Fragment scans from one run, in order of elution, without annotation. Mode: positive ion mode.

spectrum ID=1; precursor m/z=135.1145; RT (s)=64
m/z,Rel. Int.
135.116,1000
93.068,178
107.085,171
117.091,118

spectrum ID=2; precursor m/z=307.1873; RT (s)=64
m/z,Rel. Int.
249.146,1000
249.191,247
266.106,217
307.189,202
224.189,187
143.068,184
256.163,184
193.124,166
161.060,157
277.160,157
287.151,151
295.075,151
117.099,148
230.994,145
238.087,142
260.076,142
168.993,135
179.079,133

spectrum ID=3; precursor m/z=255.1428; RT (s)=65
m/z,Rel. Int.
255.141,1000
242.157,393
81.068,387
190.106,376
199.118,371
197.123,355
179.148,339
150.129,328
97.062,317
109.096,312
219.207,306
215.176,296
195.105,280
141.091,274
187.075,269
235.106,269
133.101,263
243.061,247

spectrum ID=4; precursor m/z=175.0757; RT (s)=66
m/z,Rel. Int.
175.075,1000
145.067,843
160.079,561
158.003,282
146.070,276
126.837,263
104.007,223
151.069,201
169.078,198
80.973,185
172.085,172
95.084,163
144.933,163
106.993,160
164.093,147
121.100,135
157.092,132
149.130,125

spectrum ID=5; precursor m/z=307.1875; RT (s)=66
m/z,Rel. Int.
249.147,1000
307.185,767
179.067,336
262.101,296
147.049,281
225.115,253
204.899,249
180.037,245
201.090,245
257.176,237
229.202,221
250.146,217
180.072,213
238.075,209
80.948,206
153.000,202
259.109,198
172.205,190

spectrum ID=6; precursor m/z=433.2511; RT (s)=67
m/z,Rel. Int.
228.122,1000
299.110,319
229.121,183
217.078,165
271.182,156
152.067,152
178.130,150
249.139,141
255.140,141
251.098,134
350.380,134
403.100,128
259.230,126
296.148,119
300.119,112
173.054,104
189.128,104
198.992,101

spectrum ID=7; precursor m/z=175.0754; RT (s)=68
m/z,Rel. Int.
175.075,1000
145.067,546
134.036,264
115.052,221
144.063,218
133.062,214
106.993,207
151.110,207
157.970,200
158.006,196
169.081,186
116.981,168
128.946,161
172.103,157
157.172,150
146.962,146
147.122,139
118.074,136

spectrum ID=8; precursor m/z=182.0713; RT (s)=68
m/z,Rel. Int.
159.968,1000
97.968,808
127.977,726
172.088,541
159.061,519
169.081,504
171.067,489
160.076,474
130.965,467
156.134,459
111.084,437
113.963,437
123.112,437
145.994,437
119.087,422
116.977,407
149.131,407
94.075,400

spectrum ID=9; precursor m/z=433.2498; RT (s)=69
m/z,Rel. Int.
228.121,1000
299.111,216
222.228,174
229.126,174
431.338,138
300.123,136
197.000,134
319.172,134
200.107,128
215.100,128
209.164,115
229.250,111
345.090,109
404.190,109
312.129,107
349.190,103
227.163,101
153.128,99

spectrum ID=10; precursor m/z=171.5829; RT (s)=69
m/z,Rel. Int.
160.070,1000
142.151,790
119.089,753
161.076,741
148.978,667
152.060,667
154.158,667
160.051,667
165.105,284

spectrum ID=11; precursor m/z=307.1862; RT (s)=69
m/z,Rel. Int.
249.146,1000
207.005,168
250.106,168
200.856,165
250.150,165
180.075,162
290.259,162
162.069,159
223.023,153
260.098,153
236.950,150
265.150,150
249.192,147
135.041,138
244.181,135
269.160,135
115.981,126
154.123,123

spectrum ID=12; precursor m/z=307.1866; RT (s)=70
m/z,Rel. Int.
179.071,1000
249.147,803
307.190,485
162.054,344
255.139,338
153.017,318
273.167,313
244.992,308
161.060,283
265.140,283
165.026,258
276.882,237
277.121,237
290.085,237
117.091,222
250.149,222
189.125,207
230.043,192

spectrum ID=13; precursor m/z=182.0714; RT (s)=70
m/z,Rel. Int.
141.958,1000
159.967,920
149.130,615
97.968,580
113.963,545
160.073,415
125.057,355
150.047,320
133.057,315
97.994,305
139.041,285
140.049,275
102.944,260
148.991,255
145.989,250
159.112,250
179.063,250
80.911,245

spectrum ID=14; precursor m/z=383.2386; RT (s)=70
m/z,Rel. Int.
157.082,1000
255.138,579
299.087,463
359.139,437
182.084,384
280.122,384
277.155,379
214.931,347
158.086,342
311.192,337
193.083,326
153.131,311
296.857,305
271.117,284
215.041,268
160.076,258
296.127,258
333.141,253

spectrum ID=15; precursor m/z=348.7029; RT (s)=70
m/z,Rel. Int.
225.103,1000
264.138,944
237.100,916
200.856,887
265.085,789
290.090,774
339.217,761
243.172,732
183.024,704
195.997,704
131.054,648
245.812,648
289.098,605
301.899,563
301.029,465
305.009,451
162.059,408
215.178,296

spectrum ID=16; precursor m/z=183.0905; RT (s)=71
m/z,Rel. Int.
141.957,1000
97.968,505
135.115,463
159.972,421
172.082,393
160.073,388
113.964,365
160.970,332
131.976,327
159.807,327
151.069,318
155.090,318
169.079,308
140.089,299
137.131,290
155.065,285
177.981,285
127.065,276

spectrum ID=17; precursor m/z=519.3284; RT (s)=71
m/z,Rel. Int.
293.172,1000
249.145,621
295.168,293
294.169,261
294.200,230
265.111,216
169.001,204
228.124,195
257.141,193
189.123,181
244.085,178
247.079,175
311.175,167
161.127,164
299.173,164
369.963,161
501.753,161
296.860,155

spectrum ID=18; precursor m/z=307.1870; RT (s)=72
m/z,Rel. Int.
249.145,1000
307.185,621
250.148,339
223.115,168
179.073,163
221.192,160
229.193,160
265.114,160
161.059,157
151.110,155
160.023,149
244.038,149
180.070,144
97.026,141
176.138,139
218.122,131
278.072,131
286.125,125

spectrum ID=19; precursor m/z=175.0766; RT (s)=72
m/z,Rel. Int.
175.076,1000
145.064,394
172.087,167
112.006,145
106.993,142
125.003,142
146.077,140
117.066,128
97.062,123
158.003,101
160.051,101
118.072,87
115.054,82
141.124,36
151.108,34

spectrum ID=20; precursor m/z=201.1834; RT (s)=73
m/z,Rel. Int.
182.069,1000
201.181,842
113.958,653
161.096,646
168.982,559
93.073,512
177.097,504
121.100,480
116.983,465
145.983,465
103.073,449
115.039,433
176.980,433
151.110,386
117.933,370
130.961,370
189.052,362
83.082,346

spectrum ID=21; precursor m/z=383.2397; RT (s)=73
m/z,Rel. Int.
157.083,1000
158.086,449
277.152,332
245.104,283
173.085,265
242.181,254
177.119,244
254.126,240
358.167,219
305.127,212
255.102,205
273.002,201
172.111,198
157.047,191
381.233,187
268.156,184
183.067,180
228.126,177

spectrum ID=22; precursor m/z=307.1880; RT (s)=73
m/z,Rel. Int.
249.145,1000
307.190,835
161.057,396
153.133,374
175.084,363
144.075,357
214.078,357
285.177,324
186.019,319
278.068,302
290.178,291
83.024,286
245.195,286
260.060,286
249.051,275
268.159,264
177.120,253
197.151,247

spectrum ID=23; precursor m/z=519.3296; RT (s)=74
m/z,Rel. Int.
293.173,1000
249.143,560
255.140,259
157.082,252
277.150,227
349.146,227
277.071,217
477.173,213
476.084,189
295.064,185
247.019,178
297.169,178
314.159,175
255.108,168
189.126,161
290.086,157
311.912,157
178.064,154

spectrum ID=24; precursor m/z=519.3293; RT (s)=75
m/z,Rel. Int.
293.177,1000
294.174,465
250.148,302
249.146,255
423.230,209
193.083,207
251.124,201
436.074,201
292.849,193
294.119,185
125.028,171
228.162,171
290.110,166
189.127,163
303.138,160
291.222,158
311.203,155
297.248,136

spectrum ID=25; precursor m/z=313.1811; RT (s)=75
m/z,Rel. Int.
149.060,1000
247.222,973
172.088,646
253.143,600
96.003,582
113.131,518
209.109,518
270.142,518
296.162,518
274.193,509
157.102,491
105.032,482
107.961,464
89.055,446
271.271,446
189.126,427
171.077,409
229.216,382

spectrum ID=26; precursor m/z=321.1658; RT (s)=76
m/z,Rel. Int.
229.194,1000
218.069,524
215.117,508
255.143,476
259.093,387
133.014,371
208.090,355
256.084,339
303.303,306
202.171,298
303.054,298
207.032,290
159.077,282
260.878,266
262.013,250
212.811,242
299.115,210
263.244,169

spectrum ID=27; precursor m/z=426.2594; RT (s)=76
m/z,Rel. Int.
200.107,1000
313.184,701
271.196,689
209.109,469
387.187,451
276.138,396
163.088,378
185.989,366
329.132,360
375.144,342
312.133,311
287.010,305
332.137,305
157.081,287
271.238,287
406.147,268
195.074,244
406.183,244

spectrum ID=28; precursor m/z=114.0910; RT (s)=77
m/z,Rel. Int.
114.093,1000
113.977,182

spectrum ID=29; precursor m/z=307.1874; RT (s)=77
m/z,Rel. Int.
249.147,1000
307.190,962
161.056,667
268.062,583
133.103,515
214.840,439
256.160,432
250.157,409
290.164,409
292.250,371
289.156,356
265.118,348
275.716,348
255.038,341
265.085,311
251.073,288
99.078,280
171.116,235

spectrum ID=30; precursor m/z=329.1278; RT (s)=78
m/z,Rel. Int.
319.190,1000
316.228,984
250.041,969
95.082,938
271.196,892
329.129,892
282.084,877
297.093,877
296.124,861
200.101,846
113.967,815
196.998,785
229.100,785
311.119,785
254.128,769
285.073,769
267.028,754
149.059,738

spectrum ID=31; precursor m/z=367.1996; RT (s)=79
m/z,Rel. Int.
254.117,1000
327.086,752
345.102,720
281.119,544
175.079,488
259.115,480
149.127,472
228.069,472
263.131,448
319.101,448
339.130,440
301.050,432
227.070,408
258.006,392
173.085,384
199.065,384
299.105,384
223.062,376

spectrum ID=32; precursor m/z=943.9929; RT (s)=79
m/z,Rel. Int.
943.988,1000
293.172,518
505.791,440
739.958,399
520.862,357
269.130,339
413.908,339
362.196,333
731.208,268
865.981,250
249.152,226
250.150,214
615.354,214
908.214,214
667.264,208
701.103,202
703.194,202
645.253,196

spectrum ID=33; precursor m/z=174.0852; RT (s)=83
m/z,Rel. Int.
145.063,1000
138.099,523
172.077,503
160.076,483
117.067,409
156.107,403
169.076,389
144.061,356
159.099,356
106.993,342
135.118,309
97.988,302
167.148,215

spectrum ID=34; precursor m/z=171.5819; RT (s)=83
m/z,Rel. Int.
147.064,1000
155.147,965
169.077,965
153.091,913
139.019,825
155.110,825
153.128,807
117.067,755
155.080,684
151.117,597
77.066,439
135.115,421

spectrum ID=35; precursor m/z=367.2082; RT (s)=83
m/z,Rel. Int.
254.124,1000
327.092,741
222.908,625
346.107,625
219.104,598
194.994,589
249.067,581
150.137,554
277.154,544
135.042,500
367.208,500
251.076,491
297.107,491
346.169,473
140.033,464
179.995,464
219.175,464
258.150,464

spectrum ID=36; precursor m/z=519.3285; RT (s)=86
m/z,Rel. Int.
293.171,1000
249.149,563
189.128,278
295.170,206
434.241,182
390.711,175
291.188,167
319.669,159
410.747,153
327.138,151
255.124,140
179.070,135
258.121,135
407.129,135
184.088,132
190.130,132
268.922,132
431.189,130

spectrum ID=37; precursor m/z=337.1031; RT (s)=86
m/z,Rel. Int.
337.106,1000
234.113,500
203.088,492
258.066,485
271.123,478
114.088,470
274.120,463
222.128,425
299.087,418
208.093,410
245.095,410
263.037,410
221.107,396
283.053,388
317.126,388
231.123,373
309.127,366
205.999,358

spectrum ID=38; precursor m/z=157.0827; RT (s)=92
m/z,Rel. Int.
157.083,1000
153.086,140
94.888,126
139.113,118
97.101,116
135.046,114
111.007,105
114.990,103
133.050,99
111.966,87
129.018,83
150.978,76
116.981,45

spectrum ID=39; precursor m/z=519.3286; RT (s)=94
m/z,Rel. Int.
293.173,1000
249.145,627
294.174,373
272.113,291
177.128,283
292.281,279
208.986,258
297.141,258
313.106,225
465.275,221
259.208,217
190.133,209
211.060,205
394.260,205
232.273,201
331.166,188
251.123,184
315.164,168

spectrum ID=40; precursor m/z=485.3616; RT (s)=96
m/z,Rel. Int.
209.152,1000
258.123,803
255.146,745
153.128,548
167.147,484
149.130,471
325.099,465
270.165,420
116.114,401
135.120,401
166.991,401
241.106,388
169.148,376
224.996,363
286.175,363
359.213,350
227.159,344
133.016,338

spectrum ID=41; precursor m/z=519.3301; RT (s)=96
m/z,Rel. Int.
293.172,1000
249.149,799
294.176,519
289.169,233
215.073,207
217.031,204
258.114,204
428.049,198
290.144,194
481.268,194
157.087,185
167.065,182
107.877,169
189.123,169
190.130,169
355.025,166
217.107,162
305.113,156

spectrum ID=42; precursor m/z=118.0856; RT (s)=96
m/z,Rel. Int.
118.086,1000
93.420,70

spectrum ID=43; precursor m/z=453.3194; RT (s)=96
m/z,Rel. Int.
227.165,1000
209.156,926
153.131,434
228.170,337
234.098,306
131.088,298
275.171,267
133.100,240
317.948,225
354.703,213
425.286,213
135.119,198
151.120,198
224.995,194
374.155,194
388.204,194
97.065,190
193.080,190

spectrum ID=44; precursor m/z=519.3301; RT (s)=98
m/z,Rel. Int.
293.174,1000
249.143,566
255.140,351
189.125,287
294.170,287
294.252,261
273.696,216
295.156,193
295.183,190
299.108,187
290.154,181
293.130,178
481.259,170
151.110,152
337.137,152
257.023,147
93.069,144
201.823,144

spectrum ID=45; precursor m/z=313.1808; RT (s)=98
m/z,Rel. Int.
149.062,1000
209.108,885
229.218,604
210.111,511
274.189,446
155.055,439
292.094,410
289.176,403
99.113,388
172.095,381
247.224,381
123.079,367
201.112,338
205.184,338
272.192,324
273.893,324
313.182,317
191.107,302

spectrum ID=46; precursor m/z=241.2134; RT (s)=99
m/z,Rel. Int.
81.074,1000
135.113,863
166.136,863
241.216,850
227.165,836
167.181,822
99.113,767
201.019,754
209.104,754
177.123,740
133.096,726
153.129,726
225.145,726
195.136,712
206.202,712
213.970,672
173.093,644
223.166,630

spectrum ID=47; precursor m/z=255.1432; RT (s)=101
m/z,Rel. Int.
232.119,1000
228.261,947
227.129,867
151.115,854
255.141,840
153.123,827
87.044,773
123.119,773
219.095,773
115.075,747
229.196,720
239.144,720
251.880,680
237.174,667
226.116,653
239.190,613
198.101,586
216.054,547

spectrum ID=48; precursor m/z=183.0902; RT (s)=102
m/z,Rel. Int.
159.971,1000
172.087,447
160.074,428
97.968,381
169.075,337
141.958,282
159.059,275
113.012,249
125.057,249
149.135,234
156.905,231
85.104,227
144.073,227
153.064,223
161.071,220
167.101,220
91.054,216
99.948,216

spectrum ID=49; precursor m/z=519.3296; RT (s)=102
m/z,Rel. Int.
293.174,1000
249.145,548
294.176,388
295.159,172
293.250,163
319.098,157
264.125,149
411.001,142
345.024,132
335.078,130
421.274,125
506.614,123
277.154,119
267.158,117
382.134,117
327.213,115
392.679,110
300.240,108

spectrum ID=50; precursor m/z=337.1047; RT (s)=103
m/z,Rel. Int.
337.105,1000
279.079,500
125.037,472
225.092,465
213.084,438
226.086,424
318.090,424
329.119,417
157.047,410
279.110,389
278.061,382
313.198,375
203.085,354
320.335,347
255.203,306
281.073,292
261.042,285
294.181,271

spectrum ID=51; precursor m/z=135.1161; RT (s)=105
m/z,Rel. Int.
135.117,1000
107.082,524
117.091,396
118.078,374
93.071,278
86.903,273
92.971,91

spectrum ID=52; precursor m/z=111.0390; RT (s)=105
m/z,Rel. Int.
99.013,1000
100.040,582
97.026,552
89.019,433
111.040,418
87.001,358

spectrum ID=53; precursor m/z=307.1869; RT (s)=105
m/z,Rel. Int.
307.191,1000
249.145,576
250.153,355
209.118,323
265.173,313
124.127,295
149.064,286
162.064,281
220.070,281
288.933,263
159.109,258
268.147,240
225.144,226
305.158,226
265.144,207
161.059,203
169.039,203
125.028,175

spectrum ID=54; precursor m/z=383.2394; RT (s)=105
m/z,Rel. Int.
157.083,1000
286.145,258
281.136,244
209.156,240
277.160,240
263.144,233
175.084,226
202.086,223
280.127,223
270.149,198
158.087,194
225.068,194
255.143,191
277.107,191
280.160,187
311.133,187
271.196,184
213.142,180

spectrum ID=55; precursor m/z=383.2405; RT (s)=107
m/z,Rel. Int.
157.085,1000
277.156,465
231.084,306
314.149,298
150.047,286
357.092,278
297.179,273
343.125,273
254.116,265
188.083,249
135.120,229
280.161,224
171.028,220
268.140,208
119.100,200
191.182,192
158.085,184
272.126,184

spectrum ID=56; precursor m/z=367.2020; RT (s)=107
m/z,Rel. Int.
254.124,1000
254.147,701
265.154,573
239.159,521
275.155,504
313.117,487
327.087,487
328.097,487
255.137,479
298.077,470
307.155,470
329.119,470
182.992,444
277.161,444
299.096,444
178.978,436
93.073,410
143.061,410

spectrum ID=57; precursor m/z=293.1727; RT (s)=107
m/z,Rel. Int.
157.052,1000
293.173,782
203.093,739
277.127,238
204.094,138
278.143,112
273.141,106
115.040,103
157.014,103
253.219,94
280.127,94
129.018,93
180.115,90
233.007,87
213.079,86
270.885,86
254.128,84
202.958,83

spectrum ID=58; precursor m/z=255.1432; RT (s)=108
m/z,Rel. Int.
255.140,1000
149.062,576
235.118,568
227.140,544
243.160,520
169.102,512
87.044,496
206.091,480
130.161,440
157.115,432
157.090,424
149.135,408
246.036,400
218.111,376
142.894,360
127.075,352
132.149,336
198.967,328

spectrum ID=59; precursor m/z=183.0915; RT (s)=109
m/z,Rel. Int.
159.970,1000
160.078,841
141.956,643
151.113,603
125.059,430
150.049,424
93.073,417
97.967,404
112.957,404
177.131,404
156.070,371
145.990,344
172.085,331
143.996,324
98.969,318
157.015,318
160.978,318
85.065,311

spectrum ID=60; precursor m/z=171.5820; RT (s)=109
m/z,Rel. Int.
101.982,1000
160.079,928
169.187,377
169.088,348

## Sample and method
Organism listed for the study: Homo sapiens
Instrument: maXis
Preparation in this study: Products extracted in 50:50 ethanol/water, dried, resuspended with internal standards (fluconazole, amitriptyline); UPLC C18 column, maXis Q-TOF, positive ESI, data-dependent MS/MS, m/z 80-2000.
Method: UPLC-Q-TOF maXis positive mode
Material: personal beauty product
Dataset: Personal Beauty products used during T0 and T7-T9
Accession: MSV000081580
